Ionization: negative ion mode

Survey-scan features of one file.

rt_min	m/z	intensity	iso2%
8.58	218.872	8.1e0	-
8.58	201.791	4.1e0	-
8.58	173.872	1.1e1	-
8.58	130.982	2.0e0	-
8.59	141.867	1.4e1	-
8.59	161.856	1.2e1	-
8.59	179.833	7.8e0	-
8.59	123.907	4.9e0	-
8.60	103.920	1.5e1	-
8.60	164.831	7.1e0	-
8.60	174.830	4.1e0	-
8.60	199.880	4.1e0	-
8.61	164.839	9.1e0	-
8.61	162.978	8.1e0	-
8.61	129.866	8.0e0	-
8.61	104.926	6.1e0	-
8.61	263.863	6.1e0	-
8.62	178.871	3.0e0	-
8.63	137.009	3.9e1	-
8.63	215.869	6.1e0	-
8.63	113.936	3.0e0	-
8.63	160.839	2.5e1	-
8.63	159.865	1.2e1	-
8.64	179.838	1.0e1	-
8.65	141.873	1.3e1	-
8.65	163.861	1.3e1	-
8.65	181.892	4.1e0	-
8.66	125.927	1.8e1	-
8.66	101.929	1.0e1	-
8.66	224.818	3.0e0	-
8.67	123.897	4.1e0	-
8.68	173.866	1.7e1	-
8.68	170.827	1.2e1	-
8.68	122.898	5.1e0	-
8.69	168.836	9.1e0	-
8.69	130.876	3.0e0	-
8.69	120.898	2.0e0	-
8.69	162.840	2.8e1	-
8.70	160.841	2.7e1	-
8.70	145.930	1.2e1	-
8.70	124.894	5.1e0	-
8.70	779.455	2.0e0	-
8.71	178.978	1.1e1	-
8.71	216.854	7.3e0	-
8.71	151.881	4.1e0	-
8.71	165.902	4.1e0	-
8.71	738.626	3.4e0	-
8.72	122.891	1.1e1	-
8.73	100.927	2.2e1	-
8.73	151.878	7.1e0	-
8.74	129.873	1.0e1	-
8.74	178.859	6.1e0	-
8.74	209.826	4.1e0	-
8.74	715.563	2.0e0	-
8.74	134.892	2.3e1	-
8.74	134.989	1.2e1	-
8.75	146.934	1.4e1	-
8.75	178.973	1.4e1	-
8.76	127.867	2.4e1	-
8.78	405.258	1.3e1	-
8.78	144.919	7.1e0	-
8.78	114.935	6.1e0	-
8.78	577.131	6.1e0	-
8.78	104.930	4.1e0	-
8.79	164.836	6.1e0	-
8.79	187.853	5.7e0	-
8.79	197.809	2.1e1	-
8.80	195.808	2.1e1	-
8.80	134.985	1.2e1	-
8.80	118.993	6.1e0	-
8.80	163.839	4.9e0	-
8.80	467.767	3.0e0	-
8.81	143.870	9.1e0	-
8.82	159.867	1.2e1	-
8.83	100.927	1.7e1	-
8.83	174.878	1.4e1	-
8.84	157.861	8.1e0	-
8.84	175.873	6.1e0	-
8.84	124.894	3.0e0	-
8.85	123.897	8.1e0	-
8.85	161.891	7.1e0	-
8.85	113.923	4.1e0	-
8.85	177.843	6.1e0	-
8.86	250.834	3.0e0	-
8.89	206.971	2.0e1	-
8.89	172.828	1.3e1	-
8.89	195.899	2.0e0	-
8.90	157.864	9.1e0	-
8.90	151.871	6.1e0	-
8.90	198.864	4.1e0	-
8.91	178.843	6.1e0	-
8.92	162.841	2.0e1	-
8.92	100.931	1.8e1	-
8.92	179.835	6.1e0	-
8.93	197.802	2.2e1	-
8.93	195.800	8.7e0	-
8.93	127.943	2.9e0	-
8.94	153.869	8.1e0	-
8.95	125.926	1.2e1	-
8.96	501.120	2.1e1	-
